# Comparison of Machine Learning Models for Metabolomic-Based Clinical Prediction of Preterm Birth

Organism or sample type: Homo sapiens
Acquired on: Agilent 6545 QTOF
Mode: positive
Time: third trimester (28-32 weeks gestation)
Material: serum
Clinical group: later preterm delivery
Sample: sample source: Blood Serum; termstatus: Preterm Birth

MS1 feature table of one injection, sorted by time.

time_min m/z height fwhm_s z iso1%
2.47 215.052 5.6e2 11 - -
2.47 177.949 4.2e2 15 - -
2.48 234.133 2.5e3 11 1 11
2.49 168.063 7.9e2 9 - -
2.52 243.083 1.1e3 11 - -
2.52 172.097 8.5e2 12 - -
2.52 226.105 4.4e2 9 - -
2.53 283.165 8.1e2 10 - -
2.53 471.230 1.3e3 6 - -
2.53 118.065 4.6e2 8 - -
2.54 91.055 1.6e3 7 - -
2.54 102.046 6.9e2 8 - -
2.54 119.073 6.1e2 8 - -
2.54 189.073 5.6e2 7 - -
2.54 167.068 4.5e2 11 - -
2.54 280.092 7.9e2 5 - -
2.54 273.094 6.0e2 14 - -
2.54 225.123 4.8e2 13 - -
2.55 210.050 2.5e3 6 - -
2.55 93.070 9.9e2 7 - -
2.55 282.119 8.5e2 4 - -
2.55 266.011 5.1e2 6 - -
2.55 211.057 4.8e2 14 - -
2.55 188.069 2.5e3 6 - -
2.55 77.039 1.4e3 6 - -
2.55 105.070 9.4e2 6 - -
2.55 132.053 4.5e2 7 - -
2.56 250.038 7.8e2 7 - -
2.56 279.131 5.5e2 6 - -
2.57 328.138 1.3e3 19 - -
2.57 296.080 6.4e2 6 - -
2.58 175.108 9.5e2 9 - -
2.59 118.047 8.8e2 5 - -
2.59 87.081 6.7e2 5 - -
2.59 265.154 5.9e2 5 - -
2.59 189.043 1.8e3 6 - -
2.60 92.536 1.0e3 6 - -
2.61 229.068 1.2e3 13 - -
2.63 187.057 4.5e2 5 - -
2.63 269.054 4.3e2 18 - -
2.64 184.029 8.3e2 4 - -
2.64 199.058 2.3e3 10 - -
2.65 203.053 1.6e3 9 - -
2.65 90.029 6.2e2 7 - -
2.65 221.126 6.1e2 5 - -
2.66 310.128 5.2e2 13 - -
2.67 158.118 1.2e3 6 - -
2.67 114.092 1.6e3 8 - -
2.68 173.081 6.7e2 12 - -
2.68 204.124 1.0e3 6 - -
2.68 156.089 5.2e2 8 - -
2.69 212.035 4.6e2 10 - -
2.69 240.101 4.3e2 13 - -
2.70 90.091 2.7e3 9 - -
2.70 285.178 2.3e3 6 - -
2.70 216.055 4.8e2 8 - -
2.71 125.071 1.2e3 6 - -
2.71 88.510 4.2e2 33 - -
2.74 158.003 1.3e3 133 - -
2.74 180.102 6.6e2 6 - -
2.74 190.144 1.1e3 5 - -
2.75 217.104 7.9e2 5 - -
2.76 187.094 1.1e3 6 - -
2.77 186.074 7.8e2 6 - -
2.78 139.076 6.4e2 6 - -
2.78 120.531 5.8e2 6 - -
2.78 125.060 5.7e2 6 - -
2.78 249.125 4.3e2 5 - -
2.78 205.045 1.9e3 6 - -
2.78 326.243 5.0e2 7 - -
2.78 146.041 4.4e2 5 - -
2.79 195.062 4.7e2 7 - -
2.80 291.140 4.2e2 4 - -
2.81 168.063 2.6e3 5 - -
2.81 184.040 2.5e3 8 - -
2.81 186.957 8.5e2 177 - -
2.81 185.043 6.7e2 7 - -
2.81 169.084 5.6e2 13 - -
2.81 224.127 5.3e2 8 - -
2.83 334.173 8.7e2 6 - -
2.83 205.095 5.6e2 5 - -
2.83 202.144 2.4e3 5 - -
2.83 240.084 5.6e2 7 - -
2.84 185.078 1.7e3 7 - -
2.84 321.141 1.6e3 7 1 19
2.84 147.053 1.0e3 8 - -
2.84 299.159 7.5e2 6 - -
2.85 307.162 8.4e2 6 - -
2.85 61.008 1.2e3 57 - -
2.85 218.175 4.3e2 3 - -
2.86 320.157 9.5e2 6 - -
2.86 123.092 1.0e3 28 - -
2.86 207.088 7.0e2 6 - -
2.87 171.063 1.9e3 6 - -
2.87 221.090 4.5e2 8 - -
2.88 229.069 1.5e3 6 - -
2.88 224.090 1.1e3 7 - -
2.88 217.087 7.7e2 4 - -
2.89 215.089 8.7e2 6 - -
2.89 118.123 9.8e2 140 - -
2.90 167.068 1.7e3 6 - -
2.90 302.147 8.6e2 6 - -
2.90 130.066 5.9e2 14 - -
2.90 144.102 4.7e2 13 - -
2.91 244.154 1.3e3 4 - -
2.91 319.138 7.6e2 6 - -
2.91 342.155 1.0e3 4 - -
2.92 160.957 5.6e2 34 - -
2.93 171.582 6.2e2 5 - -
2.93 225.074 4.4e2 7 - -
2.94 155.068 7.7e2 8 - -
2.94 198.074 4.7e2 5 - -
2.94 102.092 2.6e3 5 - -
2.94 243.084 2.0e3 7 - -
2.94 164.069 1.7e3 5 - -
2.94 194.078 8.2e2 6 - -
2.95 219.054 1.4e3 4 - -
2.95 209.079 9.8e2 6 - -
2.95 172.133 4.4e2 3 - -
2.95 126.091 4.3e2 5 - -
2.95 230.175 4.3e2 3 - -
2.96 229.104 2.7e3 32 - -
2.96 116.070 1.8e3 6 - -
2.96 279.075 1.3e3 5 - -
2.96 117.039 1.1e3 4 - -
2.96 107.542 4.7e2 2 - -
2.97 181.047 1.3e3 6 - -
2.97 180.064 7.9e2 15 - -
2.97 264.614 1.2e3 4 2 39
2.97 240.140 7.6e2 4 - -
2.97 108.081 5.4e2 4 - -
2.98 125.107 1.9e3 4 - -
2.98 220.118 7.5e2 4 - -
2.99 273.094 1.4e3 5 - -
2.99 242.100 1.0e3 4 - -
3.00 379.710 2.4e3 3 2 42
3.00 90.008 6.2e2 49 - -
3.00 395.177 5.5e2 5 - -
3.01 211.094 2.1e3 7 - -
3.01 231.084 1.7e3 5 - -
3.01 245.099 2.4e3 5 - -
3.02 84.959 2.1e3 168 - -
3.02 223.107 4.6e2 4 - -
3.02 289.125 9.4e2 5 - -
3.02 437.311 9.1e2 4 - -
3.03 147.031 1.1e3 81 - -
3.03 146.118 7.3e2 4 - -
3.03 241.104 4.3e2 10 - -
3.04 232.154 1.8e3 5 - -
3.04 173.079 8.2e2 5 - -
3.04 226.105 1.7e3 5 - -
3.04 305.120 1.5e3 6 - -
3.05 572.340 5.1e2 3 - -
3.05 210.074 5.0e2 11 - -
3.05 254.099 4.6e2 5 - -
3.05 218.139 4.6e2 5 - -
3.06 238.107 6.3e2 5 - -
3.06 183.074 1.5e3 4 - -
3.06 167.068 1.4e3 5 - -
3.07 171.099 2.8e3 3 - -
3.07 257.099 2.0e3 5 - -
3.07 192.099 1.2e3 3 - -
3.07 176.073 7.5e2 6 - -
3.07 119.019 4.8e2 2 - -
3.08 110.013 2.4e3 5 - -
3.08 156.037 1.7e3 4 - -
3.08 339.028 1.6e3 3 - -
3.08 261.012 1.4e3 3 - -
3.08 203.054 1.4e3 3 - -
3.08 279.131 1.2e3 4 - -
3.08 288.031 1.2e3 3 - -
3.08 337.172 1.1e3 5 - -
3.08 107.967 8.8e2 3 - -
3.08 293.147 7.6e2 3 - -
3.08 138.513 7.5e2 4 - -
3.08 334.112 6.8e2 3 - -
3.08 163.034 6.1e2 7 - -
3.08 343.098 5.8e2 2 - -
3.08 405.099 5.7e2 3 - -
3.08 131.028 5.3e2 4 - -
3.08 280.996 5.2e2 3 - -
3.08 506.246 4.9e2 5 - -
3.08 185.078 1.8e3 4 - -
3.08 265.024 1.6e3 4 - -
3.08 90.976 1.3e3 3 - -
3.08 239.089 9.2e2 4 - -
3.08 159.026 8.8e2 4 - -
3.08 200.046 7.3e2 3 - -
3.08 311.066 5.6e2 3 - -
3.08 303.139 4.4e2 4 - -
3.09 319.162 2.5e3 15 1 18
3.09 201.074 1.7e3 6 - -
3.10 169.097 5.9e2 5 - -
3.10 144.102 7.4e2 4 - -
3.11 357.077 4.7e2 3 - -
3.12 259.115 7.0e2 6 - -
3.12 244.190 5.0e2 4 - -
3.12 175.097 4.6e2 5 - -
3.12 109.041 6.3e2 4 - -
3.12 318.188 4.9e2 3 - -
